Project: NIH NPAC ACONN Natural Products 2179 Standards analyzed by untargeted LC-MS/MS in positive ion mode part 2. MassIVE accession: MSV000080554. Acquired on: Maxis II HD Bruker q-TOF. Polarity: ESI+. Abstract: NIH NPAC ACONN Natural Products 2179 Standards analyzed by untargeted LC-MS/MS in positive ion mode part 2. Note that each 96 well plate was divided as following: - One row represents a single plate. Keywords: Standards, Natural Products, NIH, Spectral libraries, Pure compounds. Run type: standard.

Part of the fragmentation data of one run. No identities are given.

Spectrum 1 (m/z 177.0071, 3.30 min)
86.003: 23 / 87.000: 18 / 95.009: 100 / 96.005: 32 / 104.015: 56 / 105.012: 11 / 116.005: 21 / 117.004: 16 / 125.011: 12 / 147.006: 14

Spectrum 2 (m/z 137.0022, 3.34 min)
76.996: 7 / 77.986: 25 / 86.003: 43 / 86.992: 78 / 95.009: 93 / 95.103: 11 / 95.998: 100 / 104.016: 63 / 116.007: 23 / 125.010: 17

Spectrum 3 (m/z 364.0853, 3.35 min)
79.015: 41 / 134.979: 41 / 173.036: 100 / 175.111: 39 / 187.037: 41 / 194.039: 52 / 203.045: 56 / 238.040: 84 / 258.057: 63 / 267.062: 58

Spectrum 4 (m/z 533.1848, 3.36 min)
79.020: 38 / 120.056: 11 / 175.112: 100 / 176.116: 12 / 251.057: 10 / 263.075: 8 / 323.093: 8 / 339.086: 19 / 347.131: 11 / 399.110: 37

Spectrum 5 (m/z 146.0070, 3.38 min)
72.935: 18 / 77.985: 14 / 86.002: 32 / 86.991: 11 / 90.947: 16 / 95.008: 100 / 96.006: 15 / 104.011: 15 / 116.907: 10 / 134.919: 18

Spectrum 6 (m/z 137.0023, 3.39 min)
76.997: 20 / 77.987: 12 / 86.004: 41 / 86.993: 82 / 89.978: 6 / 95.009: 61 / 95.998: 100 / 97.005: 8 / 104.014: 38 / 116.004: 18

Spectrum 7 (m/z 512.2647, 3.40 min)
91.054: 49 / 117.068: 38 / 131.088: 37 / 135.084: 34 / 200.106: 41 / 294.146: 44 / 350.213: 49 / 388.232: 38 / 400.233: 82 / 418.238: 100

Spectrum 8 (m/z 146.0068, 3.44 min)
71.960: 11 / 72.935: 14 / 86.993: 25 / 90.946: 28 / 95.008: 100 / 95.999: 48 / 99.007: 11 / 104.014: 52 / 108.961: 16 / 116.001: 11

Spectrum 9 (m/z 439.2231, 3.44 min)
91.054: 29 / 155.092: 6 / 160.075: 7 / 226.125: 8 / 227.130: 6 / 272.156: 9 / 291.151: 8 / 345.197: 9 / 363.210: 100 / 364.209: 17

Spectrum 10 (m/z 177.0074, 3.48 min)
86.003: 27 / 87.998: 9 / 95.009: 100 / 96.005: 29 / 104.014: 69 / 116.005: 30 / 117.004: 23 / 118.000: 9 / 125.011: 19 / 126.009: 9

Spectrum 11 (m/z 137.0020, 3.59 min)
77.988: 44 / 86.002: 16 / 86.992: 80 / 87.996: 6 / 95.008: 100 / 95.974: 6 / 95.998: 95 / 104.014: 47 / 116.004: 9 / 125.002: 5

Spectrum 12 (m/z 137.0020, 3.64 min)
77.987: 33 / 85.987: 9 / 86.002: 37 / 86.992: 59 / 87.928: 20 / 87.995: 29 / 95.009: 100 / 96.000: 68 / 104.014: 68 / 116.009: 7

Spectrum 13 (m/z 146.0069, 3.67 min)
76.997: 15 / 86.989: 12 / 87.928: 12 / 95.008: 100 / 95.998: 26 / 104.011: 16 / 106.972: 6 / 126.967: 13 / 134.926: 20 / 136.916: 9

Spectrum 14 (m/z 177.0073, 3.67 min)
86.003: 25 / 86.996: 24 / 95.009: 100 / 96.005: 29 / 97.002: 12 / 104.015: 54 / 105.012: 11 / 116.006: 26 / 117.003: 22 / 147.008: 13

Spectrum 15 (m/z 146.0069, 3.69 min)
70.951: 18 / 72.936: 27 / 86.002: 25 / 86.992: 59 / 95.009: 100 / 95.997: 39 / 104.018: 52 / 108.955: 17 / 118.925: 20 / 134.919: 17

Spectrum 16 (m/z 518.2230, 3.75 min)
200.108: 53 / 212.108: 54 / 214.127: 44 / 334.176: 66 / 346.181: 92 / 348.196: 46 / 364.191: 100 / 376.191: 99 / 380.189: 44 / 394.205: 44

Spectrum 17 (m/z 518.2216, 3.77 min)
129.071: 31 / 173.080: 30 / 250.117: 34 / 330.195: 33 / 334.178: 100 / 346.180: 71 / 348.195: 74 / 364.196: 29 / 376.194: 42 / 394.202: 30

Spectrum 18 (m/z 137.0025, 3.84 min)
72.989: 9 / 77.987: 32 / 79.025: 8 / 86.006: 17 / 86.994: 100 / 87.998: 9 / 95.008: 87 / 95.999: 70 / 104.013: 46 / 116.005: 8

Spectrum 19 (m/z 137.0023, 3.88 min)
76.998: 11 / 77.988: 40 / 86.005: 31 / 86.994: 94 / 95.010: 99 / 95.999: 100 / 99.005: 13 / 104.014: 37 / 105.003: 12 / 116.005: 23

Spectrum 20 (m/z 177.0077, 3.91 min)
86.002: 35 / 86.994: 18 / 95.009: 100 / 96.008: 39 / 104.015: 46 / 105.012: 18 / 108.994: 12 / 116.006: 20 / 117.003: 15 / 117.999: 14

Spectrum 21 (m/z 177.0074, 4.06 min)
86.003: 39 / 86.995: 37 / 95.009: 100 / 96.005: 52 / 104.014: 89 / 105.016: 17 / 116.007: 29 / 117.003: 20 / 125.012: 31 / 147.006: 18

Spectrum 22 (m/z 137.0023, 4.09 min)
77.982: 17 / 78.070: 9 / 86.994: 21 / 87.993: 10 / 95.009: 60 / 95.104: 5 / 95.998: 100 / 102.951: 13 / 104.014: 60 / 107.002: 7

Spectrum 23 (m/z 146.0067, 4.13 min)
73.929: 20 / 95.010: 71 / 96.000: 51 / 98.996: 15 / 99.935: 19 / 104.011: 100 / 116.004: 21 / 118.974: 20 / 122.918: 16 / 135.943: 22

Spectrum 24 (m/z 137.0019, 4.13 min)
86.004: 31 / 86.991: 75 / 95.010: 100 / 95.998: 28 / 102.953: 23 / 104.002: 18 / 104.015: 28 / 107.000: 15 / 109.989: 14 / 116.007: 37

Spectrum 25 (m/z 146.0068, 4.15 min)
86.002: 63 / 86.994: 46 / 95.009: 100 / 95.997: 30 / 104.014: 79 / 106.924: 37 / 116.007: 53 / 118.001: 32 / 134.919: 64 / 139.907: 32

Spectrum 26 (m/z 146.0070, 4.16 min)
72.935: 28 / 73.012: 27 / 77.990: 33 / 86.001: 31 / 86.993: 44 / 88.003: 29 / 90.947: 78 / 95.009: 81 / 104.015: 100 / 138.966: 28

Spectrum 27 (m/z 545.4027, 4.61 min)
107.085: 1 / 119.083: 1 / 149.136: 1 / 162.001: 1 / 189.122: 1 / 191.177: 1 / 317.234: 1 / 520.216: 1 / 528.482: 3 / 545.406: 100

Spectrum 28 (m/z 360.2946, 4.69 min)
79.020: 100 / 79.057: 11 / 93.066: 9 / 100.073: 9 / 105.045: 9 / 265.254: 10 / 272.882: 12 / 282.284: 82 / 299.878: 10 / 300.873: 11

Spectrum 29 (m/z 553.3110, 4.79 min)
223.066: 10 / 225.044: 28 / 251.047: 100 / 285.011: 8 / 299.061: 11 / 307.111: 50 / 363.175: 70 / 364.182: 12 / 419.240: 52 / 475.300: 22

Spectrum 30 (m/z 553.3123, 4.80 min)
79.021: 6 / 225.045: 8 / 251.047: 100 / 252.048: 14 / 307.109: 35 / 363.173: 82 / 364.175: 10 / 419.236: 42 / 420.239: 14 / 475.303: 32

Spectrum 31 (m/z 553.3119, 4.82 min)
251.047: 100 / 252.051: 12 / 299.064: 9 / 307.109: 44 / 308.116: 12 / 363.173: 89 / 364.173: 15 / 419.235: 61 / 420.243: 15 / 475.301: 31

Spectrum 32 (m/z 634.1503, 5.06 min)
163.152: 1 / 209.018: 1 / 226.039: 1 / 269.004: 1 / 270.989: 2 / 301.057: 2 / 358.058: 1 / 359.056: 1 / 375.100: 2 / 634.154: 100

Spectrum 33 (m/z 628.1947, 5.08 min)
73.046: 23 / 91.058: 44 / 223.065: 36 / 225.044: 100 / 285.010: 47 / 299.062: 92 / 355.069: 72 / 356.071: 23 / 359.029: 24 / 371.107: 36

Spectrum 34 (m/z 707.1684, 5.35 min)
167.057: 1 / 224.069: 1 / 227.042: 1 / 287.006: 1 / 299.079: 1 / 301.061: 1 / 357.070: 1 / 374.102: 1 / 433.084: 1 / 707.172: 100

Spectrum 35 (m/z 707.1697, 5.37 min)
225.041: 2 / 266.998: 1 / 285.025: 2 / 299.069: 1 / 300.065: 1 / 301.064: 1 / 356.073: 1 / 357.075: 1 / 371.158: 1 / 707.173: 100

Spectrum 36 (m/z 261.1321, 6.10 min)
133.099: 3 / 144.930: 4 / 170.995: 7 / 180.991: 8 / 182.928: 4 / 210.882: 6 / 228.896: 11 / 238.880: 4 / 256.896: 3 / 261.132: 100

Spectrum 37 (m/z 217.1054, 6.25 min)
80.951: 16 / 91.052: 7 / 107.955: 10 / 112.911: 6 / 128.931: 11 / 135.928: 12 / 176.909: 4 / 217.106: 100

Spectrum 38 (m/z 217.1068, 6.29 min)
80.946: 24 / 91.054: 15 / 94.898: 9 / 116.971: 6 / 153.942: 6 / 158.955: 7 / 171.090: 7 / 173.107: 4 / 217.103: 100

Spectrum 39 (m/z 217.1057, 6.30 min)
80.948: 7 / 112.909: 6 / 130.923: 4 / 156.956: 5 / 175.132: 6 / 194.953: 6 / 217.105: 100

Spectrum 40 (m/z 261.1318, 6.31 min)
91.054: 11 / 92.949: 14 / 126.966: 6 / 145.066: 5 / 154.948: 9 / 170.996: 23 / 192.968: 7 / 194.012: 5 / 232.998: 5 / 261.129: 100

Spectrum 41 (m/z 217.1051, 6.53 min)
80.947: 6 / 91.056: 11 / 96.897: 10 / 105.954: 4 / 112.911: 4 / 116.972: 9 / 123.047: 7 / 188.120: 5 / 199.035: 12 / 217.105: 100

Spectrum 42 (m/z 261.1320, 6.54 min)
107.949: 6 / 140.933: 7 / 154.943: 12 / 170.996: 10 / 172.980: 5 / 189.095: 7 / 194.013: 6 / 228.891: 9 / 233.897: 6 / 261.131: 100

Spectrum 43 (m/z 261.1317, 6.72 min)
74.939: 5 / 84.079: 5 / 105.073: 6 / 107.044: 5 / 115.054: 5 / 116.976: 8 / 134.087: 5 / 145.063: 7 / 170.998: 35 / 261.133: 100

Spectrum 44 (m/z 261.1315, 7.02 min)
107.966: 6 / 121.066: 5 / 124.939: 9 / 155.949: 11 / 161.094: 5 / 164.942: 5 / 194.012: 8 / 201.057: 6 / 214.986: 5 / 261.132: 100

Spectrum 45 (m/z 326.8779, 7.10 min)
90.978: 100 / 103.048: 10 / 120.957: 20 / 157.952: 9 / 175.994: 10 / 190.862: 12 / 191.029: 10 / 213.008: 10 / 281.146: 10 / 282.274: 9

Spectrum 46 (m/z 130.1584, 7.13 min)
130.159: 100

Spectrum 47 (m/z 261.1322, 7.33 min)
92.949: 5 / 93.059: 7 / 105.072: 15 / 107.971: 5 / 115.966: 6 / 116.049: 6 / 121.064: 11 / 154.945: 11 / 194.891: 5 / 261.133: 100

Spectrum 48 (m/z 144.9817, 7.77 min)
72.982: 2 / 90.030: 2 / 90.935: 4 / 98.948: 11 / 108.946: 1 / 121.966: 100 / 122.073: 2 / 131.961: 25 / 134.092: 3

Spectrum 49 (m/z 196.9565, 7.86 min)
72.937: 13 / 79.022: 16 / 100.943: 18 / 119.957: 13 / 134.955: 100 / 138.948: 13 / 140.926: 11 / 152.967: 68 / 155.974: 20 / 168.996: 12

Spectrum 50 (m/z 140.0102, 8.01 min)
78.997: 31 / 80.992: 17 / 90.985: 13 / 97.008: 100 / 99.003: 94 / 101.990: 12 / 106.955: 9 / 110.008: 15 / 117.004: 11 / 124.964: 49

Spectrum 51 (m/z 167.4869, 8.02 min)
90.947: 23 / 100.001: 38 / 101.999: 37 / 108.017: 20 / 109.005: 19 / 134.921: 52 / 134.957: 100 / 150.951: 32 / 152.931: 19 / 152.967: 55

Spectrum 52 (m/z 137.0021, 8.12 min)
77.987: 30 / 79.020: 7 / 86.003: 41 / 86.992: 72 / 87.928: 7 / 95.009: 100 / 95.999: 97 / 97.003: 18 / 104.016: 35 / 116.004: 14

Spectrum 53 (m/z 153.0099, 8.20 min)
72.936: 35 / 78.996: 43 / 90.947: 27 / 97.007: 100 / 101.014: 29 / 108.958: 36 / 110.019: 36 / 123.008: 27 / 140.980: 47 / 141.020: 27

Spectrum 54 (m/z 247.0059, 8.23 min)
140.997: 23 / 143.013: 53 / 143.984: 29 / 153.894: 15 / 159.007: 100 / 168.917: 15 / 168.993: 32 / 171.904: 19 / 186.928: 40 / 187.001: 51

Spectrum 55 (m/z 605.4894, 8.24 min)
137.923: 16 / 152.947: 45 / 155.936: 23 / 170.957: 83 / 173.945: 17 / 188.969: 16 / 545.492: 100 / 545.987: 17 / 546.496: 24 / 566.491: 16

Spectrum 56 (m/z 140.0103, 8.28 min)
78.991: 26 / 79.019: 12 / 80.990: 18 / 97.007: 100 / 99.002: 21 / 108.972: 8 / 108.989: 12 / 122.968: 10 / 124.966: 18 / 125.973: 23

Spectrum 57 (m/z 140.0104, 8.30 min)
78.998: 53 / 88.986: 15 / 97.007: 100 / 99.003: 64 / 110.008: 9 / 115.017: 13 / 117.017: 13 / 118.992: 16 / 124.963: 31 / 125.973: 14

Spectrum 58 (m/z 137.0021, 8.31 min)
77.986: 26 / 86.003: 35 / 86.991: 34 / 95.010: 100 / 96.000: 25 / 97.004: 16 / 102.950: 8 / 104.014: 43 / 108.010: 11 / 116.005: 13

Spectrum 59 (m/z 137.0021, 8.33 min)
76.997: 11 / 77.988: 13 / 79.017: 7 / 86.004: 13 / 86.993: 57 / 95.009: 100 / 95.998: 36 / 97.004: 10 / 104.015: 32 / 116.007: 15

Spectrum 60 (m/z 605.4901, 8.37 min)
152.950: 63 / 155.935: 17 / 170.956: 88 / 188.968: 24 / 545.488: 100 / 545.993: 13 / 546.492: 29 / 565.966: 13 / 566.989: 12 / 575.486: 45

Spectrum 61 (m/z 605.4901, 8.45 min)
137.923: 14 / 152.948: 62 / 155.934: 15 / 170.958: 88 / 188.968: 17 / 536.488: 13 / 545.490: 100 / 545.987: 30 / 566.481: 15 / 576.490: 15

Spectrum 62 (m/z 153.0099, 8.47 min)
78.997: 61 / 88.992: 13 / 90.982: 18 / 97.007: 100 / 101.013: 17 / 108.989: 37 / 118.016: 35 / 123.008: 27 / 141.015: 25 / 141.986: 13
